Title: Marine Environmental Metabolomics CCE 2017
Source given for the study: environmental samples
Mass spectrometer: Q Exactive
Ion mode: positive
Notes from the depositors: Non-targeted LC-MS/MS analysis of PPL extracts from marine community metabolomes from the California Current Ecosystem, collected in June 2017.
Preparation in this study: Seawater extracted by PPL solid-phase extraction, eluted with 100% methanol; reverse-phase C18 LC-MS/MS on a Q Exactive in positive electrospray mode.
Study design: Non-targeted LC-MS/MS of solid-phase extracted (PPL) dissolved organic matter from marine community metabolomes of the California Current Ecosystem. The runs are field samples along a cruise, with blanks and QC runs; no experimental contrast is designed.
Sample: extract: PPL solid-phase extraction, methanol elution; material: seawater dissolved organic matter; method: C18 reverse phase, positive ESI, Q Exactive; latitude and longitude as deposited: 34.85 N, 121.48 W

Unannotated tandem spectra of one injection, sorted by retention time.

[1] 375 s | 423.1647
145.1013 12
171.1170 14
185.0966 12
189.0910 12
211.1122 12
213.1275 12
215.1076 14
225.1279 16
229.1226 15
239.1434 12
255.1391 12
257.1182 14
267.1389 14
271.1313 12
281.1190 12
281.1519 13
285.1122 19
285.1483 14
299.1275 17
299.1633 14
313.1432 14
317.1385 15
327.1232 14
327.1592 20
341.1756 17
345.1342 23
345.1703 14
359.1491 14
359.1878 14
373.1243 12
377.1591 14
387.1838 15
391.1352 15
405.1458 25
405.1937 13
423.1631 100

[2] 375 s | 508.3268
81.0335 4
81.0701 4
82.0655 4
91.0544 4
93.0699 9
95.0492 4
105.0699 5
107.0858 2
109.0650 2
110.0966 98
119.0856 6
120.0811 2
121.0649 4
122.0964 5
123.0806 2
131.0859 2
133.0649 2
133.1011 2
135.1047 2
136.1123 16
150.1283 2
162.1275 7
171.1169 2
173.0965 4
183.1178 2
246.1850 12
262.2173 5
290.2125 8
410.3048 7
416.3165 8
434.3272 20
447.3470 2
454.2982 5
472.3069 28
490.2387 5
490.3167 100

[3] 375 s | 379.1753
157.1013 19
159.1166 17
171.1169 18
173.0964 20
185.0967 16
187.1119 18
199.1118 22
203.1073 17
213.0918 22
213.1277 22
217.1221 17
227.1079 19
227.1437 17
241.1223 29
255.1022 18
255.1380 34
259.1321 21
269.1194 24
269.1513 23
273.1131 18
273.1484 26
283.1328 26
287.1278 21
287.1645 18
297.1478 25
301.1071 17
301.1432 34
315.1234 18
315.1590 48
319.1544 24
333.1702 25
343.1549 39
347.1143 22
347.1526 19
361.1654 51
379.1756 100

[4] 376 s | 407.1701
107.0854 11
119.0857 10
135.0807 10
145.1017 10
157.1016 12
185.0960 9
195.1171 10
197.1335 10
199.1123 10
201.0912 10
211.1125 12
227.1074 13
241.1228 15
255.1390 17
269.1174 16
269.1508 15
283.1328 16
287.1277 9
297.1482 18
299.1643 10
301.1429 17
311.1271 16
311.1631 10
315.1593 14
325.1436 10
329.1384 19
343.1545 22
343.1910 11
347.1497 12
357.1324 12
361.1651 16
371.1475 15
375.1466 15
389.1561 26
389.1985 12
407.1693 100

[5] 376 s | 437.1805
95.0493 49
121.0649 48
123.0806 50
145.1011 46
157.1010 46
161.0961 45
171.1171 65
183.1171 51
189.0903 47
197.0966 45
201.0899 46
225.1281 56
227.1076 53
239.1071 44
243.1381 48
253.1230 52
267.1373 44
271.1328 55
281.1166 52
285.1490 47
295.1318 80
299.1279 53
309.1483 44
313.1432 73
327.1262 49
327.1543 46
331.1544 51
341.1385 84
355.1551 44
359.1495 100
373.1654 71
377.1583 44
387.1449 62
401.1545 48
405.1579 60
419.1696 100

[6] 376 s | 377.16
107.0854 9
123.0807 8
145.1013 9
157.1019 11
159.1171 9
171.1172 15
173.0959 9
183.1170 11
197.0972 9
197.1327 11
211.1125 14
225.1275 14
227.1437 9
229.1221 14
239.1073 10
239.1431 10
243.1384 12
253.1224 15
257.1164 11
257.1540 10
267.1378 14
271.1329 17
285.1127 9
285.1486 14
299.1277 16
299.1640 11
313.1426 17
313.1795 11
317.1391 12
331.1543 22
341.1383 11
341.1719 12
345.1356 12
359.1487 26
359.1879 13
377.1588 100

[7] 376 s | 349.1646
107.0855 13
145.1012 14
157.1013 17
159.0807 14
159.1172 15
169.1015 13
171.1171 21
173.0965 14
183.1169 17
187.1125 15
197.1328 23
199.1117 16
201.0916 15
201.1274 14
211.1125 18
215.1072 21
225.1281 19
229.1223 23
239.1434 15
243.1384 31
253.1217 16
257.1161 15
257.1537 28
267.1379 16
271.0969 16
271.1330 29
285.1484 38
289.1084 14
289.1442 26
303.1219 19
303.1585 38
313.1430 24
317.1414 16
331.1169 14
331.1541 48
349.1652 100

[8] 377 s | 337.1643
119.0856 29
133.1013 26
143.0858 26
145.1012 29
157.1017 33
159.1169 31
161.0960 26
171.1169 39
173.0963 30
175.0752 24
185.1330 28
189.0909 31
199.1121 28
203.1066 34
213.0914 24
213.1270 32
217.0865 29
217.1225 32
227.1434 30
231.1016 37
231.1377 42
241.1222 26
245.1170 34
245.1538 43
255.1377 28
259.0965 29
259.1334 41
273.1129 24
273.1486 63
277.1518 61
291.1230 30
291.1590 44
301.1429 52
305.1419 25
319.1543 77
337.1660 100

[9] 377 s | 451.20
93.0700 27
107.0859 27
109.0650 25
119.0856 32
123.0805 29
135.0806 29
149.0964 25
157.1014 29
173.0965 30
175.0752 34
187.1121 26
199.1120 28
239.1079 34
241.1227 26
253.1212 32
267.1378 26
281.1170 27
281.1529 28
295.0962 26
295.1320 32
309.1483 27
313.1434 34
327.1234 30
327.1597 35
341.1756 32
355.1546 42
369.1719 33
373.1281 26
373.1683 33
387.1815 27
405.1970 35
419.1329 26
419.1816 31
433.1906 50
447.3485 45
451.2035 100

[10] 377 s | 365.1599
109.0650 15
157.1014 21
159.1172 16
161.0963 14
171.1169 20
173.0966 16
185.0965 16
199.1121 26
201.1275 18
203.1067 17
213.1275 24
215.1068 15
217.1222 14
227.1071 26
241.1223 29
245.1172 19
255.1381 25
259.1323 24
269.1174 19
269.1501 14
273.1128 18
273.1491 18
283.1326 16
287.1280 28
287.1636 14
301.1432 31
301.1795 17
305.1386 20
315.1224 17
319.1540 33
329.1382 18
329.1753 19
333.1359 22
347.1494 37
347.1868 26
365.1588 100

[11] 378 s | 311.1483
81.0701 20
83.0494 14
87.0264 16
93.0700 11
95.0856 20
97.0648 13
105.0701 13
107.0855 23
109.1013 40
119.0859 12
121.1012 16
125.0597 11
127.0213 14
145.1015 11
155.0527 12
159.1169 15
163.0755 12
173.0962 20
174.1281 13
187.0780 14
187.1119 30
191.1070 20
205.0864 11
205.1225 56
215.1071 31
219.1018 12
233.1174 86
237.1678 25
247.1328 24
251.1268 14
261.1116 18
265.1433 100
275.1276 11
279.1225 13
293.1375 23
311.1477 50

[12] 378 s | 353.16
107.0856 24
119.0859 24
145.1012 26
159.1172 27
161.0963 23
171.1170 25
173.0961 37
187.1119 41
189.1276 24
191.1066 25
201.0908 26
201.1274 25
205.0861 23
205.1227 27
211.1127 22
215.1068 46
219.1022 29
229.1226 51
233.1167 41
243.1016 29
243.1381 27
247.1330 39
257.1172 49
261.1123 31
261.1492 23
271.1331 24
275.1277 59
289.1436 48
293.1390 31
303.1225 33
307.1539 41
317.1381 38
317.1748 23
321.1343 31
335.1484 63
353.1585 100

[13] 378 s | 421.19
109.0650 21
119.0855 19
135.0809 17
159.0805 19
161.0965 16
183.1160 17
195.1173 17
211.1127 19
227.1076 18
239.1073 18
241.1228 20
253.1222 17
255.1020 16
255.1379 24
269.1194 20
269.1501 17
279.1377 17
283.1325 26
297.1483 29
311.1274 20
311.1640 19
315.1222 20
315.1585 23
325.1431 29
329.1748 17
339.1586 18
343.1547 31
357.1702 30
361.1621 18
371.1506 20
375.1816 22
385.1627 28
389.1632 20
403.1362 17
403.1778 39
421.1889 100

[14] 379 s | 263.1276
83.0493 11
93.0698 8
105.0700 24
107.0858 10
119.0859 15
121.0649 28
131.0854 12
133.0649 19
133.1014 14
135.0806 25
143.0854 10
145.1014 12
147.0803 9
147.1171 15
151.0757 65
157.1014 18
159.1172 10
161.0964 12
161.1329 10
171.1172 15
173.0965 8
175.0760 11
175.1117 27
179.0703 10
189.0908 11
189.1275 31
193.1223 15
199.1118 20
203.0697 22
203.1064 17
217.0869 10
217.1227 100
235.1329 31
245.1156 16
245.1528 10
263.1284 45

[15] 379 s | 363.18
145.1013 21
157.1011 29
159.1163 21
171.1169 25
173.0961 25
187.1115 22
197.1325 26
199.1118 25
211.1124 27
211.1472 22
213.1269 24
215.1071 29
225.1277 24
229.1225 34
239.1075 23
239.1438 24
243.1017 22
243.1382 29
257.1169 28
257.1538 27
267.1374 24
271.1331 32
271.1651 23
281.1536 28
285.1125 32
285.1481 33
299.1281 29
299.1641 57
303.1254 31
303.1596 24
317.1381 35
317.1748 45
327.1597 39
345.1335 39
345.1708 63
363.1812 100

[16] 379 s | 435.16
95.0490 7
107.0855 8
119.0854 7
135.0806 8
145.1006 7
157.1016 8
169.1009 7
171.1166 7
187.1111 7
209.1320 7
227.1069 9
241.1214 8
255.1366 7
265.1214 8
267.1369 7
269.1523 8
283.1318 8
297.1107 8
297.1468 10
311.1257 8
311.1622 9
329.1371 7
339.1211 7
339.1588 7
343.1528 7
353.1738 9
357.1337 10
357.1698 8
371.1482 8
371.1888 10
389.1575 7
399.1817 10
403.1344 9
417.1447 14
417.2011 10
435.1604 100

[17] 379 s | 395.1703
119.0858 17
147.0803 17
157.1015 17
171.1167 22
173.0964 20
187.1124 20
201.0914 23
211.1126 20
215.1066 25
225.0929 17
225.1274 18
229.0869 18
229.1225 29
239.1076 20
243.1022 24
243.1381 30
253.1233 23
257.1178 36
257.1532 18
271.1329 37
275.1281 23
285.1486 26
289.1433 34
299.1277 41
303.1232 20
303.1595 18
313.1430 25
317.1386 41
331.1537 37
335.1492 24
345.1339 24
349.1660 22
359.1493 34
363.1470 24
377.1599 44
395.1699 100

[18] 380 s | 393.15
119.0855 9
157.1010 10
171.1173 8
173.0963 10
189.0914 8
199.1118 10
203.1070 8
213.0911 13
213.1277 9
223.1135 8
225.1287 9
227.1076 13
241.1221 13
255.1004 9
255.1383 15
269.1180 12
269.1537 11
273.1126 9
283.1325 12
287.1278 15
297.1120 11
297.1483 11
301.1431 13
311.1636 8
315.1220 17
315.1590 15
329.1384 14
329.1756 15
333.1337 13
347.1469 13
347.1877 10
357.1703 12
361.1271 14
375.1432 20
375.1819 18
393.1525 100

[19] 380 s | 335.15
107.0856 12
119.0855 13
143.0855 13
145.1014 15
157.1018 19
159.0811 13
159.1169 15
169.1012 13
171.1170 17
173.0963 18
183.1168 15
185.1329 14
187.1120 18
189.0911 12
197.1330 13
201.0914 12
201.1276 14
211.1120 15
215.1073 24
215.1429 12
227.1443 12
229.1226 26
243.1376 26
257.1168 26
257.1544 15
271.1328 32
271.1689 24
275.1285 20
289.1435 31
289.1790 15
299.1274 14
299.1643 17
303.1243 17
317.1386 37
317.1752 30
335.1480 100

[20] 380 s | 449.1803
83.0493 8
95.0493 9
107.0856 10
109.0647 10
119.0855 10
123.0806 8
145.1010 8
157.1013 8
159.1170 9
171.1172 7
185.0965 9
211.1118 7
215.1069 9
223.1122 8
255.1384 8
265.1215 9
279.1371 8
283.1334 10
293.1165 7
297.1472 7
311.1277 7
325.1443 10
329.1390 10
343.1544 9
353.1384 9
357.1716 7
367.1537 8
371.1480 10
385.1645 10
385.2040 8
403.1718 10
413.1592 9
417.1572 14
431.1679 15
447.3476 12
449.1869 100

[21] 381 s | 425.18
81.0337 40
93.0697 23
107.0856 24
141.0547 45
157.1013 25
171.1166 24
173.0963 29
199.1117 24
201.0910 24
203.1069 25
213.0920 25
215.1075 29
227.1076 36
229.1221 25
231.1018 26
241.1233 42
245.1175 27
259.1329 26
269.1172 35
273.1120 28
283.1327 28
287.1279 36
301.1433 44
311.1277 26
315.1223 30
329.1383 50
333.1343 25
343.1546 27
347.1494 53
357.1335 25
361.1675 33
375.1442 29
389.1570 36
393.1560 26
407.1703 45
425.1799 100

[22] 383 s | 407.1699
105.0702 49
147.0803 48
157.1014 56
171.1165 53
173.0965 50
197.1333 51
203.1062 49
225.1280 48
227.1077 52
229.1227 71
239.1074 50
239.1436 51
243.1381 59
257.1166 59
267.1382 61
271.1332 82
285.1122 58
285.1483 81
299.1276 65
299.1633 55
303.1221 55
303.1582 49
313.1430 100
317.1384 61
327.1590 79
331.1169 73
331.1543 84
345.1334 54
345.1704 73
349.1290 50
359.1498 67
363.1826 51
373.1651 71
377.1166 59
377.1653 51
391.1782 92

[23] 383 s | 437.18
109.0649 62
119.0859 52
123.0805 50
133.1014 56
161.0968 50
163.0756 54
173.0964 62
211.1126 60
215.1071 59
225.1275 61
229.1227 54
243.1380 52
253.1223 74
257.1165 56
267.1021 49
267.1373 50
269.1519 49
271.1330 54
281.1172 60
285.1133 52
295.1318 60
299.1281 78
313.1435 97
317.1388 60
327.1234 63
331.1536 50
341.1394 82
355.1540 56
359.1493 78
373.1646 73
377.1628 52
387.1430 56
391.1764 53
401.1544 57
405.1582 76
419.1674 100

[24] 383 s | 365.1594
107.0856 20
119.0854 20
145.1013 20
157.1018 26
159.1171 22
161.0963 20
171.1174 29
173.0962 20
185.0962 25
187.1118 21
199.1122 31
201.0909 22
213.1281 26
217.1223 23
227.1071 31
231.1389 19
241.1219 33
243.1375 21
245.1169 27
255.1381 23
259.1327 33
269.1173 29
273.1124 20
273.1485 23
287.1277 41
301.1431 41
301.1796 27
305.1386 25
315.1224 21
319.1540 35
329.1385 40
329.1753 24
333.1341 25
347.1490 54
347.1866 28
365.1574 100

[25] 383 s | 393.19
119.0856 42
157.1013 44
171.1167 41
173.0969 42
183.1172 39
185.0965 40
197.1329 39
199.1116 55
211.1120 44
213.1277 43
227.1070 53
241.1224 70
255.1025 55
255.1382 59
269.1182 63
269.1527 56
273.1142 48
283.1329 39
283.1645 40
287.1277 69
297.1116 47
297.1482 53
301.1432 59
315.1225 79
315.1592 61
329.1387 65
329.1751 66
333.1334 61
343.1525 39
347.1492 67
347.1868 50
357.1701 67
361.1277 67
375.1436 81
375.1821 74
393.1922 100

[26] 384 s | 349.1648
119.0855 17
143.0856 16
157.1012 27
159.1171 21
169.1012 18
171.1173 24
173.0963 19
177.0908 15
183.1172 18
187.1115 16
197.0965 15
197.1326 19
199.1119 21
201.0910 17
201.1273 19
211.1122 19
211.1483 15
215.1065 20
225.1281 29
229.1222 35
239.1425 15
243.1015 17
243.1384 35
253.1218 18
257.1174 19
257.1535 31
267.1383 17
271.1329 32
285.1484 41
289.1440 25
303.1590 48
313.1430 25
317.1406 18
331.1541 63
331.1919 16
349.1648 100

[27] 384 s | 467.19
81.0338 100
83.0493 38
95.0492 30
105.0700 31
109.0649 48
133.1014 32
135.0807 35
141.0547 67
147.0804 37
149.0964 34
153.0544 31
161.0965 32
169.1013 31
173.0961 34
177.0914 32
189.0909 34
211.1118 32
218.9580 60
241.1225 32
269.1177 35
283.1324 49
297.1480 35
311.1280 54
325.1434 40
329.1392 38
343.1534 33
353.1382 40
371.1491 49
375.1454 31
385.1654 40
389.1597 36
399.1447 32
403.1764 32
431.1714 37
447.3482 32
449.1886 43

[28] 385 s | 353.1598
109.0648 27
119.0857 32
145.1018 38
147.0806 26
157.1016 32
159.0807 31
159.1169 38
161.0959 29
171.1166 32
173.0962 50
187.1114 43
201.0916 32
201.1277 37
205.1229 26
215.1068 50
217.1220 26
219.1013 25
229.1224 52
233.1167 37
243.1374 33
247.1332 47
257.1167 43
261.1122 26
261.1482 36
275.1277 77
289.1436 59
289.1797 29
293.1389 39
303.1225 39
307.1544 46
317.1386 46
317.1746 29
321.1347 33
335.1485 63
335.1854 29
353.1590 100

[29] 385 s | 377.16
105.0699 9
119.0856 10
145.1015 9
157.1016 11
169.1014 10
171.1169 13
173.0961 10
183.1165 11
187.1120 10
197.1328 13
211.1125 12
215.1068 10
225.1275 15
227.1074 9
229.1224 10
239.1433 9
243.1380 14
253.1229 14
255.1382 10
257.1169 12
267.1376 11
271.1323 13
285.1487 16
299.1272 16
299.1634 11
313.1428 18
313.1793 12
317.1392 16
331.1541 20
331.1904 10
341.1423 11
341.1738 11
345.1367 9
359.1493 22
359.1863 14
377.1586 100

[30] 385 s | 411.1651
107.0854 19
119.0857 23
123.0803 21
159.0806 19
163.0755 20
173.0969 20
183.1172 20
199.1123 21
203.1068 21
213.0913 24
215.1072 21
227.1072 30
229.1227 24
231.1011 20
241.1220 27
245.1179 26
255.1008 30
259.1320 20
269.1176 21
273.1120 26
287.1279 32
301.1071 33
301.1432 23
305.1386 21
315.1228 32
315.1586 22
319.1166 21
333.1337 39
333.1703 21
347.1488 23
347.1805 22
361.1292 26
365.1578 19
379.1349 28
393.1502 25
411.1621 100

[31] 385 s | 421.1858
105.0697 18
107.0856 19
119.0855 16
143.0857 15
161.0961 17
173.0960 16
197.1321 18
211.1127 20
213.0914 19
223.1128 15
237.1282 18
239.1069 15
241.1226 17
243.1385 15
255.1381 23
269.1192 18
269.1520 18
279.1381 15
283.1331 23
297.1130 15
297.1482 31
311.1636 19
315.1593 17
325.1437 26
329.1382 15
329.1749 18
339.1597 22
343.1551 30
357.1716 32
361.1278 27
375.1831 18
385.1644 27
389.1184 21
389.1608 20
403.1759 45
421.1899 100

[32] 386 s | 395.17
145.1019 19
157.1011 23
171.1176 20
173.0963 21
183.1168 20
187.1120 20
197.0967 20
201.0916 20
211.1118 22
213.1276 18
215.1064 24
225.1284 22
229.1223 36
239.1073 21
243.1013 20
243.1381 31
253.1224 21
257.1176 32
257.1547 18
271.1329 43
275.1277 19
285.1122 19
285.1485 25
289.1431 28
299.1273 37
299.1633 22
313.1432 25
317.1385 50
331.1543 39
335.1494 21
345.1331 26
349.1644 22
359.1470 30
363.1441 27
377.1596 49
395.1694 100

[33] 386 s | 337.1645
143.0853 36
145.1015 37
157.1013 42
159.1172 38
171.1169 41
173.0962 39
175.0759 31
185.0964 32
185.1329 46
187.1122 30
189.0915 33
189.1270 29
199.1116 42
203.1067 39
213.1275 52
217.0865 37
217.1225 49
227.1075 34
227.1427 30
231.1019 41
231.1377 60
241.1224 35
245.1173 39
245.1535 51
255.1372 30
259.0951 35
259.1329 54
273.1487 84
277.1439 40
287.1284 29
291.1237 30
291.1593 54
301.1434 60
301.2019 47
319.1206 40
319.1548 100

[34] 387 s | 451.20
95.0492 73
105.0698 71
107.0855 70
109.0648 100
119.0855 68
145.1012 67
157.1013 62
159.0805 69
173.0964 79
187.1120 70
189.0909 65
195.1170 70
211.1122 71
225.1276 73
239.1071 90
241.1226 65
253.1232 85
267.1012 64
267.1383 89
269.1167 69
295.1321 66
299.1281 67
309.1480 82
313.1429 71
327.1227 69
327.1592 73
341.1392 72
355.1544 87
359.1492 67
369.1709 66
373.1649 77
387.1810 72
415.1748 88
419.1347 84
433.1919 99
447.3481 81

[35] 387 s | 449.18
93.0702 9
95.0492 9
109.0649 11
119.0853 11
121.0650 10
133.1015 9
135.0806 10
159.0807 9
161.0964 8
211.1124 9
213.0913 9
223.1122 8
227.1072 9
237.1277 9
239.1070 9
265.1220 8
269.1174 8
279.1377 9
283.1331 10
297.1476 10
311.1273 10
325.1432 10
325.1798 9
343.1550 10
353.1389 13
371.1470 13
385.1610 12
385.2033 9
389.1613 9
403.1746 10
413.1580 10
413.1980 9
417.1552 11
431.1625 14
447.3491 12
449.1835 100

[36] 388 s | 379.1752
107.0856 23
119.0855 22
157.1013 24
171.1168 23
185.0967 20
187.1116 21
199.1118 23
213.0915 24
213.1274 28
215.1066 23
227.1071 29
227.1430 29
229.1225 22
241.1229 36
245.1171 23
255.1018 23
255.1377 41
259.1315 25
269.1182 21
269.1534 34
273.1149 20
273.1481 28
283.1327 39
287.1285 23
287.1636 20
297.1480 29
301.1067 22
301.1430 50
315.1590 49
319.1545 27
329.1386 25
333.1701 37
343.1545 33
347.1506 24
361.1650 57
379.1756 100

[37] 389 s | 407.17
107.0854 9
109.0647 9
119.0856 10
135.0805 11
157.1016 9
171.1166 11
183.1169 12
185.0956 9
187.1118 9
209.1320 9
211.1128 9
213.1278 9
227.1073 9
241.1229 12
255.1384 11
265.1221 9
269.1172 12
283.1327 16
297.1479 11
301.1430 14
311.1274 14
311.1635 9
315.1552 10
325.1430 10
329.1381 18
343.1547 15
343.1915 11
347.1492 11
357.1330 9
361.1653 16
371.1474 15
371.1886 10
375.1443 18
389.1559 21
389.2054 12
407.1687 100

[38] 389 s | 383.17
93.0700 44
105.0700 44
107.0854 56
133.1014 53
145.1014 43
157.1015 45
161.0961 54
171.1167 51
173.0963 53
179.1070 80
185.0970 51
189.0915 52
199.1117 55
201.0914 43
203.1069 51
213.1275 49
217.0869 51
217.1226 59
227.1070 58
231.1014 46
231.1377 44
241.1225 62
245.1174 83
259.1323 81
273.1120 65
277.1419 51
287.1276 100
301.1440 44
305.1382 88
315.1227 45
319.1547 78
323.1499 58
333.1331 61
347.1494 53
351.1422 57
365.1601 67

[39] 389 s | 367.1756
109.0649 45
119.0855 47
145.1015 45
157.1014 45
159.0808 44
173.0965 49
187.1115 56
201.0912 49
201.1281 52
203.1064 44
215.1071 62
219.1022 46
225.1281 44
229.0870 54
229.1228 70
233.1170 48
243.1016 52
243.1379 76
257.1176 62
257.1536 43
261.1119 46
271.1328 87
275.1281 57
285.1483 52
289.1071 44
289.1434 75
299.1276 50
303.1587 80
307.1169 46
317.1388 62
321.1704 61
331.1541 63
335.1110 44
335.1497 48
349.1649 100
367.1750 89

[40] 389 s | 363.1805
157.1014 21
169.1012 19
171.1169 24
173.0962 19
183.1173 26
187.1120 19
197.0966 21
197.1330 25
199.1119 24
211.1119 24
213.1284 21
215.1073 25
225.1282 30
229.1224 30
239.1069 20
239.1431 25
243.1016 24
243.1376 30
253.1588 19
257.1171 27
257.1539 33
271.1333 20
271.1687 29
285.1122 27
285.1490 37
299.1282 21
299.1639 49
303.1229 25
303.1596 28
317.1384 30
317.1752 36
327.1592 40
331.1173 20
345.1329 35
345.1711 60
363.1819 100
